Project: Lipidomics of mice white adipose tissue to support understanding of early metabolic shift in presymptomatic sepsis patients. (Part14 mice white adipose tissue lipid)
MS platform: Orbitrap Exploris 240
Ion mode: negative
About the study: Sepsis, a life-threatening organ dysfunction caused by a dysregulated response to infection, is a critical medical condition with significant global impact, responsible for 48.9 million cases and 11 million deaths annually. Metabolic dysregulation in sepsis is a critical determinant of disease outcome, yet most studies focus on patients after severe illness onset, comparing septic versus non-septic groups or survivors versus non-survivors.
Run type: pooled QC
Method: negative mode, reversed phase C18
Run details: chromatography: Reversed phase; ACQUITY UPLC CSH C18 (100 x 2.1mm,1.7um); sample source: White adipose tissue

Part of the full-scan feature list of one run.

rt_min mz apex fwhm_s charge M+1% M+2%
0.78 517.986 6.4e5 4 1 43 -
0.78 451.969 5.5e5 5 - - -
0.78 399.035 5.2e5 5 - - -
0.78 400.972 4.7e5 5 - - -
0.78 396.959 3.8e5 5 - - -
0.79 363.924 1.4e6 5 1 25 79
0.79 461.019 1.0e6 3 - - -
0.79 301.006 8.5e5 4 1 23 -
0.79 668.003 7.6e5 4 1 57 35
0.79 758.053 6.2e5 3 - - -
0.79 327.034 6.0e5 5 - - -
0.79 444.988 5.8e5 4 1 34 -
0.79 386.980 5.7e5 6 - - -
0.79 265.148 4.9e5 5 - - -
0.79 759.054 4.9e5 3 - - -
0.79 377.946 4.7e5 5 - - -
0.79 473.941 4.6e5 4 - - -
0.79 507.025 3.2e5 4 - - -
0.80 570.012 7.4e5 3 - - -
0.80 576.045 7.2e5 4 1 46 -
0.80 490.993 5.4e5 14 - - -
0.80 297.153 3.8e5 8 - - -
0.81 568.014 1.2e6 4 - - -
0.81 549.090 1.2e6 3 1 53 -
0.81 654.042 7.8e5 3 - - -
0.81 299.150 5.8e5 3 - - -
0.81 505.046 5.6e5 4 1 31 -
0.82 373.039 3.0e6 5 1 18 17
0.82 622.052 1.4e6 4 1 45 -
0.82 283.067 9.6e5 3 - - -
0.82 451.016 7.1e5 4 - - -
0.82 415.086 6.7e5 5 1 24 -
0.82 596.054 6.4e5 3 1 40 -
0.82 638.100 6.1e5 3 - - -
0.82 565.013 5.9e5 8 1 44 -
0.82 674.031 5.5e5 3 1 50 -
0.82 788.026 4.8e5 3 1 64 36
0.82 391.964 4.6e5 4 - - -
0.82 236.759 4.1e5 23 - - -
0.82 533.918 3.5e5 3 - - -
0.82 808.081 3.4e5 3 - - -
0.82 583.937 3.3e5 3 - - -
0.82 816.114 3.2e5 3 - - -
0.82 445.041 3.2e5 4 - - -
0.83 429.987 2.9e6 5 1 25 12
0.83 285.065 2.4e6 4 1 15 11
0.83 232.764 1.6e6 23 - - -
0.83 401.992 1.3e6 5 1 18 -
0.83 409.930 1.2e6 5 1 25 75
0.83 444.039 5.8e5 5 - - -
0.83 612.024 5.8e5 3 - - -
0.83 603.991 5.5e5 3 1 51 87
0.83 530.919 4.3e5 3 - - -
0.83 653.101 3.5e5 4 - - -
0.83 567.100 3.1e5 3 - - -
0.85 477.964 3.3e6 7 1 35 46
0.85 682.054 2.9e6 5 1 62 39
0.85 419.958 2.3e6 5 1 24 49
0.85 511.162 9.9e5 3 - - -
0.85 638.010 9.1e5 3 1 46 37
0.85 485.998 4.4e5 5 1 32 -
0.85 417.046 4.0e5 3 - - -
0.86 540.115 2.2e6 3 - - -
0.86 317.101 1.4e6 3 1 14 -
0.86 414.995 1.0e6 5 1 26 -
0.86 530.086 9.4e5 3 - - -
0.86 684.015 7.5e5 3 - - -
0.86 346.054 5.1e5 3 - - -
0.86 742.021 4.7e5 3 - - -
0.86 336.025 4.5e5 3 - - -
0.86 609.057 3.7e5 4 1 56 -
0.86 345.032 3.6e5 4 - - -
0.86 627.981 3.3e5 3 - - -
0.87 495.048 6.4e5 3 1 31 -
0.87 535.019 3.2e5 5 - - -
0.88 623.108 1.7e6 3 - - -
0.88 568.128 1.5e6 3 1 38 -
0.88 300.026 1.3e6 5 - - -
0.88 624.109 1.1e6 2 1 49 -
0.88 712.028 9.3e5 3 1 61 41
0.88 644.031 8.7e5 3 - - -
0.88 311.169 8.5e5 5 1 31 -
0.88 643.034 6.4e5 3 - - -
0.88 592.004 6.1e5 4 1 42 36
0.88 666.024 5.5e5 2 1 50 45
0.88 449.043 3.3e5 8 - - -
0.89 756.073 2.7e6 3 1 55 45
0.89 313.078 2.7e6 4 1 25 13
0.89 456.005 1.7e6 5 1 27 -
0.89 558.933 1.5e6 4 1 48 37
0.89 678.080 1.4e6 3 1 56 -
0.89 445.976 1.3e6 7 1 25 -
0.89 413.003 1.1e6 4 1 28 -
0.89 451.966 1.1e6 7 1 24 -
0.89 507.983 1.0e6 5 1 47 -
0.89 651.122 9.7e5 3 1 60 37
0.89 697.127 9.0e5 3 1 49 44
0.89 301.023 7.9e5 4 1 14 -
0.89 716.052 6.4e5 3 1 71 68
0.89 473.054 6.2e5 5 - - -
0.89 561.932 5.6e5 3 1 56 -
0.89 402.974 5.0e5 3 - - -
0.89 403.048 4.5e5 4 - - -
0.89 298.047 4.1e5 3 - - -
0.89 816.040 4.0e5 5 - - -
0.89 433.043 3.7e5 4 - - -
0.89 724.083 3.6e5 4 1 73 77
0.90 437.943 3.1e6 8 1 30 83
0.90 388.155 1.7e6 4 1 29 -
0.90 606.056 1.0e6 5 1 54 39
0.90 525.988 7.2e5 7 1 41 28
0.90 441.937 6.4e5 7 1 29 -
0.90 741.042 6.0e5 3 1 68 -
0.90 548.904 5.8e5 3 - - -
0.90 470.978 4.4e5 5 - - -
0.90 479.030 4.4e5 5 - - -
0.90 464.962 3.3e5 7 - - -
0.90 497.034 3.3e5 9 1 39 -
0.90 497.954 3.1e5 5 1 53 78
0.91 740.042 7.7e5 3 - - -
0.91 474.991 7.4e5 7 1 32 -
0.91 472.053 4.0e5 5 - - -
0.92 666.059 1.9e6 3 1 58 47
0.92 209.013 1.1e6 3 - - -
0.93 415.032 2.6e6 4 1 23 12
0.93 443.985 1.6e6 3 1 35 -
0.93 433.956 1.3e6 3 1 31 59
0.96 473.073 5.8e5 3 1 23 -
0.96 221.025 4.4e5 8 - - -
0.96 547.996 3.9e5 5 1 45 36
0.97 234.761 1.2e6 23 - - -
0.97 230.766 8.4e5 23 - - -
0.97 502.027 3.9e5 3 1 31 -
0.97 249.978 3.2e5 12 - - -
0.97 491.998 3.1e5 3 1 37 54
0.98 325.184 6.7e5 10 1 23 -
0.98 225.025 4.1e5 6 - - -
0.99 547.960 8.6e5 6 1 39 24
1.00 551.983 1.6e6 5 1 47 55
1.00 535.020 4.0e5 4 - - -
1.00 537.931 3.8e5 8 1 55 64
1.01 507.939 3.1e6 3 1 38 52
1.01 517.967 3.0e6 3 1 40 23
1.01 740.042 2.6e6 3 1 61 47
1.01 533.059 2.0e6 5 1 42 25
1.01 497.910 6.2e5 3 1 34 80
1.01 612.330 6.0e5 5 1 38 -
1.02 359.084 2.1e6 6 1 24 -
1.02 651.122 1.1e6 3 1 47 46
1.02 716.052 1.0e6 3 1 54 66
1.02 519.006 6.8e5 8 1 43 26
1.02 678.080 6.1e5 3 1 40 -
1.02 401.052 5.8e5 6 1 28 -
1.02 832.090 3.8e5 3 1 61 -
1.04 816.041 1.0e6 5 1 69 65
1.04 524.278 9.5e5 4 1 27 -
1.04 565.012 7.8e5 6 1 45 21
1.04 475.052 7.6e5 3 - - -
1.05 907.090 1.2e6 3 1 52 27
1.05 906.091 1.1e6 5 - - -
1.05 588.330 9.8e5 6 1 34 -
1.05 477.050 6.7e5 5 - - -
1.05 894.037 5.4e5 3 - - -
1.05 893.040 4.7e5 3 - - -
1.05 727.120 4.4e5 3 - - -
1.05 527.965 4.3e5 3 - - -
1.05 517.936 4.1e5 4 - - -
1.05 579.064 3.6e5 5 1 59 -
1.06 868.045 2.8e6 4 1 61 101
1.06 449.043 2.2e6 3 1 42 27
1.06 599.060 1.8e6 3 1 42 24
1.06 521.082 1.1e6 4 - - -
1.06 671.100 9.3e5 3 - - -
1.06 375.024 6.7e5 3 - - -
1.06 300.027 5.1e5 3 - - -
1.06 479.047 4.4e5 3 - - -
1.06 478.972 4.2e5 3 - - -
1.06 538.315 4.1e5 7 - - -
1.06 495.048 4.0e5 3 - - -
1.06 201.071 4.0e5 4 - - -
1.06 447.063 3.3e5 5 - - -
1.06 293.212 3.3e5 3 - - -
1.07 425.053 2.4e6 3 1 29 57
1.07 801.138 1.9e6 4 1 80 -
1.07 345.032 1.6e6 3 - - -
1.07 513.940 1.4e6 5 1 38 103
1.07 203.087 1.4e6 5 - - -
1.07 393.069 1.4e6 3 - - -
1.07 317.037 1.2e6 3 1 22 -
1.07 452.072 9.1e5 3 - - -
1.07 439.077 7.8e5 3 - - -
1.07 203.074 7.1e5 5 - - -
1.07 488.999 5.2e5 3 - - -
1.07 445.084 4.1e5 3 1 44 -
1.07 295.228 3.4e5 5 - - -
1.07 357.013 3.2e5 7 - - -
1.07 573.032 3.1e5 6 - - -
1.09 487.022 2.1e6 4 1 46 68
1.09 564.330 1.7e6 6 1 36 -
1.09 553.049 5.4e5 5 1 37 -
